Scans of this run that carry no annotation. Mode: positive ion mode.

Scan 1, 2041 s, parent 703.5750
184.0361 [100]
185.1130 [23]
186.1650 [8]
86.0270 [4]

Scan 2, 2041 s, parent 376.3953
376.3951 [100]
341.2680 [35]
81.0700 [35]
147.0811 [27]
95.0360 [21]
135.1321 [21]
175.0510 [19]
149.0590 [18]
71.0610 [13]
104.8960 [10]
85.0740 [9]
161.0570 [9]
238.2180 [9]
96.9511 [9]
109.0421 [9]
243.1890 [8]
88.0681 [8]
193.2181 [8]

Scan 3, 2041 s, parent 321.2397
98.9901 [100]
68.9830 [43]
303.2260 [36]
95.0071 [30]
97.1000 [28]
82.9811 [27]
109.0720 [27]
123.1440 [24]
56.9511 [21]
121.1240 [19]
81.0450 [17]
163.0890 [16]
134.9790 [15]
137.0841 [13]
111.0750 [12]
54.9380 [12]
209.1260 [11]
66.9830 [11]

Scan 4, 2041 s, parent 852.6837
184.1050 [100]
185.1040 [17]
794.5930 [16]
670.7360 [12]
648.6340 [8]
86.1030 [7]
795.0810 [6]
283.9010 [5]
570.5500 [4]
668.5920 [4]
669.6570 [4]
525.4010 [4]
617.7521 [3]
206.0640 [3]
575.4720 [3]
504.3390 [3]
186.1051 [3]
146.9621 [3]

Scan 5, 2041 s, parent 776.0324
513.9610 [100]
545.8290 [85]
718.8790 [78]
517.8200 [69]
516.8330 [64]
609.0020 [61]
581.9620 [59]
471.8480 [58]
429.9151 [43]
428.8370 [40]
470.9790 [36]
594.9600 [34]
386.6781 [32]
566.8470 [30]
482.9610 [29]
544.9840 [28]
513.1460 [28]
556.0660 [27]

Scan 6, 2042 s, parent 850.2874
239.0611 [100]
184.0730 [90]
225.0650 [79]
241.0591 [79]
221.0871 [73]
227.0551 [71]
240.0760 [60]
301.0540 [57]
167.0420 [57]
223.1610 [51]
299.1060 [48]
297.1390 [48]
149.0330 [48]
225.9770 [29]
300.1071 [28]
371.1081 [27]
169.0570 [26]
222.1770 [26]

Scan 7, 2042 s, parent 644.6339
644.6420 [100]
264.3280 [49]
278.3061 [29]
282.2370 [10]
296.3351 [6]
252.2520 [6]
266.2830 [5]
626.7810 [3]
262.1530 [3]
588.2960 [3]
277.9420 [2]
133.1320 [2]
626.4160 [2]
292.3351 [2]
532.2450 [1]
614.8141 [1]
109.0370 [1]
280.0860 [1]

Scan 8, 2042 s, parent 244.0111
83.0551 [100]
54.9240 [69]
72.9830 [25]
159.9420 [20]
215.8670 [8]
188.1040 [8]
95.0320 [5]
226.0971 [5]
57.0571 [4]
132.0090 [4]
216.2190 [4]
152.9420 [4]
57.9780 [4]
138.8830 [3]
142.1310 [3]
169.9970 [3]
113.8551 [3]
180.1420 [3]

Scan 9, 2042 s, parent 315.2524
216.2000 [100]
56.9550 [52]
140.1611 [47]
97.0551 [46]
203.0020 [37]
139.1610 [36]
90.8900 [35]
204.1420 [34]
122.1390 [30]
54.9470 [25]
259.9711 [25]
149.9460 [24]
149.0500 [23]
68.9360 [23]
85.0290 [21]
95.0170 [21]
71.0890 [21]
81.0711 [20]

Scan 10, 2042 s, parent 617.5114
385.7130 [100]
427.6811 [86]
469.8460 [82]
553.7560 [51]
511.8651 [48]
554.1620 [47]
400.7000 [46]
442.9900 [39]
358.0091 [27]
399.6720 [26]
277.2301 [25]
373.6900 [25]
263.1650 [21]
535.8310 [18]
599.5930 [18]
600.4521 [18]
425.7581 [17]
512.2300 [16]

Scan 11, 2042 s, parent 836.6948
184.0791 [100]
653.6890 [18]
777.6510 [11]
86.0681 [6]
184.9700 [4]

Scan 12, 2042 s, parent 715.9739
385.7830 [100]
511.8810 [88]
579.9540 [81]
427.7080 [76]
469.8221 [57]
606.9561 [55]
543.9300 [44]
357.7360 [37]
426.6950 [32]
592.7880 [32]
399.6611 [31]
385.0070 [27]
442.0571 [26]
468.7961 [26]
565.9500 [24]
484.8710 [23]
515.9520 [22]
442.6600 [21]

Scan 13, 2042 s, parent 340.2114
56.9831 [100]
100.0950 [57]
210.0820 [55]
249.2470 [54]
227.2120 [41]
213.1310 [35]
83.0840 [34]
71.0990 [31]
69.0400 [28]
221.0931 [26]
209.1430 [24]
97.0630 [22]
165.0801 [20]
81.0080 [19]
137.1420 [19]
149.0710 [18]
98.0691 [18]
305.2320 [18]

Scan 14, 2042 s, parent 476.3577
239.0031 [100]
225.0840 [92]
295.1310 [78]
299.0950 [78]
221.0531 [76]
369.1451 [71]
149.0300 [57]
167.0531 [49]
381.2870 [19]
281.0331 [15]
355.0851 [14]
313.0991 [13]
227.0520 [13]
73.0291 [12]
91.0360 [9]
223.0050 [4]
285.0280 [4]
238.2130 [4]

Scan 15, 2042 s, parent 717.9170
184.1650 [100]
512.8641 [97]
470.8751 [76]
428.6700 [68]
443.7800 [50]
523.9280 [49]
608.1310 [47]
400.6770 [44]
386.6600 [43]
580.8831 [36]
427.8830 [36]
386.9770 [34]
516.8660 [31]
384.8501 [31]
429.0150 [28]
544.8831 [26]
525.9110 [25]
358.2860 [24]

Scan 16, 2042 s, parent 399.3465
372.7050 [100]
267.1390 [69]
277.1910 [64]
249.2231 [57]
87.9820 [43]
56.9971 [37]
356.8410 [35]
100.9700 [35]
111.0350 [35]
295.1880 [31]
129.0670 [29]
199.0710 [29]
85.0360 [23]
71.0200 [22]
165.0530 [21]
221.0910 [20]
146.9991 [17]
359.0230 [16]

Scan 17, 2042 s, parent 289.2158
99.0120 [100]
121.1341 [35]
148.9510 [35]
56.9640 [33]
123.1120 [30]
175.0710 [30]
95.0661 [29]
229.0240 [29]
97.1050 [28]
173.1250 [23]
162.9540 [22]
271.0780 [21]
160.9400 [19]
69.0660 [19]
253.1701 [18]
158.9700 [17]
107.0210 [17]
119.1191 [15]

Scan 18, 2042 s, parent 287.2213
287.2180 [100]
98.9480 [77]
69.0151 [68]
268.8760 [27]
125.0240 [24]
97.0480 [24]
143.0361 [22]
109.1181 [21]
227.0810 [21]
163.1160 [20]
269.2981 [19]
56.9850 [19]
147.0491 [17]
81.0300 [17]
134.9940 [15]
63.0210 [15]
54.9120 [15]
229.0800 [15]

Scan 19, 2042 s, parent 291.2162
121.0890 [100]
57.0080 [44]
196.9701 [35]
95.0340 [26]
105.0340 [25]
123.0040 [22]
85.0481 [19]
109.1500 [19]
179.0370 [17]
272.9860 [17]
203.1121 [17]
107.0880 [16]
273.3370 [15]
58.9750 [15]
81.0220 [15]
231.0710 [14]
146.8720 [14]
133.0080 [13]

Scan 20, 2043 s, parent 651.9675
633.6661 [100]
551.9271 [77]
509.9991 [41]
524.9730 [35]
467.8380 [30]
425.8930 [30]
284.3370 [26]
583.9560 [21]
383.8430 [13]
482.7140 [11]
302.2831 [10]
399.7480 [8]
355.7380 [7]
266.2831 [7]
303.1070 [7]
338.4190 [6]
398.0670 [5]
615.7170 [5]

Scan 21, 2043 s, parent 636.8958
264.3330 [100]
618.6561 [21]
512.7941 [15]
252.2081 [11]
485.8310 [9]
555.0920 [9]
484.7331 [8]
471.1550 [7]
400.8730 [7]
386.6690 [7]
268.2210 [6]
428.9891 [6]
442.8220 [6]
470.6850 [6]
238.2250 [6]
527.8441 [6]
496.7570 [6]
600.6430 [5]

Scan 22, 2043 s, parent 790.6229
184.0820 [100]
185.0591 [24]
790.6321 [15]
186.0710 [11]
731.5580 [6]
86.0171 [6]
607.5760 [2]

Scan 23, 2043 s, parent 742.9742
184.1120 [100]
538.0601 [38]
453.7101 [34]
495.7810 [25]
510.8421 [25]
620.0700 [23]
524.9341 [18]
619.6880 [16]
411.6511 [14]
468.7850 [13]
426.6900 [9]
494.7511 [8]
700.9940 [7]
579.7950 [7]
441.0250 [7]
399.7101 [6]
469.2831 [6]
410.6630 [6]

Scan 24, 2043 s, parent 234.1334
173.0390 [100]
155.1051 [93]
217.0980 [79]
111.0301 [50]
56.9780 [18]
83.0121 [17]
44.9330 [15]
101.1200 [14]
54.9200 [13]
128.9350 [11]
160.0850 [10]
147.0670 [10]
71.0811 [8]
199.1971 [8]
174.2180 [7]
89.0450 [7]
206.2590 [6]
42.9490 [6]

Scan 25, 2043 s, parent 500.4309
73.9811 [100]
203.1360 [16]
185.0611 [6]
55.9720 [6]
58.9920 [5]
444.5140 [5]
175.0460 [4]
452.2171 [3]
70.9990 [3]
387.9361 [3]
482.3031 [3]
314.3661 [3]
102.0320 [3]
444.1390 [2]
306.0360 [2]
118.9760 [2]
384.9370 [2]
358.9140 [2]

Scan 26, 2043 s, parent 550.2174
384.7650 [100]
426.8010 [57]
468.8220 [42]
356.8221 [25]
510.9001 [13]
356.1880 [12]
241.1210 [12]
372.2430 [9]
239.2110 [9]
240.0990 [9]
497.3550 [8]
227.0901 [7]
225.0370 [7]
224.0381 [6]
222.0030 [6]
223.0250 [5]
221.0880 [4]
300.9261 [4]

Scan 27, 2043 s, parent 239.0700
221.0510 [100]
91.0451 [54]
44.9150 [27]
104.9930 [27]
56.9720 [27]
72.9240 [26]
89.0970 [20]
123.1520 [15]
81.0350 [12]
183.0690 [11]
108.9470 [9]
119.1520 [9]
83.0430 [9]
70.9650 [9]
133.0070 [8]
137.0501 [8]
69.0040 [8]
163.0720 [8]

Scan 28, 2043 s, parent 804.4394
621.5071 [100]
183.9991 [55]
745.4360 [36]
146.9840 [22]
427.3490 [20]
86.1150 [17]
599.6210 [12]
313.2761 [5]
495.3210 [3]
631.2560 [3]
663.7080 [3]
607.3820 [3]
622.0590 [2]
185.0361 [2]
621.0131 [2]
95.0830 [2]
70.9911 [2]

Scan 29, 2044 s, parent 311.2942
239.0571 [100]
221.1140 [80]
225.0450 [43]
73.0831 [23]
91.0571 [18]
57.0070 [12]
68.9781 [8]
227.0020 [7]
85.0210 [5]
97.0840 [5]
109.0980 [4]
95.0880 [4]
149.0970 [4]
123.0470 [3]
111.1470 [3]
167.1321 [3]
54.9040 [3]
293.2510 [3]

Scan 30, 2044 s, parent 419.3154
71.0430 [100]
171.1241 [97]
172.1321 [85]
148.8870 [68]
57.0270 [53]
71.9931 [42]
150.0640 [38]
84.9901 [30]
123.1060 [19]
97.0880 [19]
111.0000 [19]
109.0471 [17]
403.1150 [16]
151.0540 [16]
94.9560 [13]
179.1630 [12]
88.9120 [12]
82.9430 [12]

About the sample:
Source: Homo sapiens
Acquired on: Orbitrap Eclipse
Method: MS/MS in quadrupole linear ion trap
Material: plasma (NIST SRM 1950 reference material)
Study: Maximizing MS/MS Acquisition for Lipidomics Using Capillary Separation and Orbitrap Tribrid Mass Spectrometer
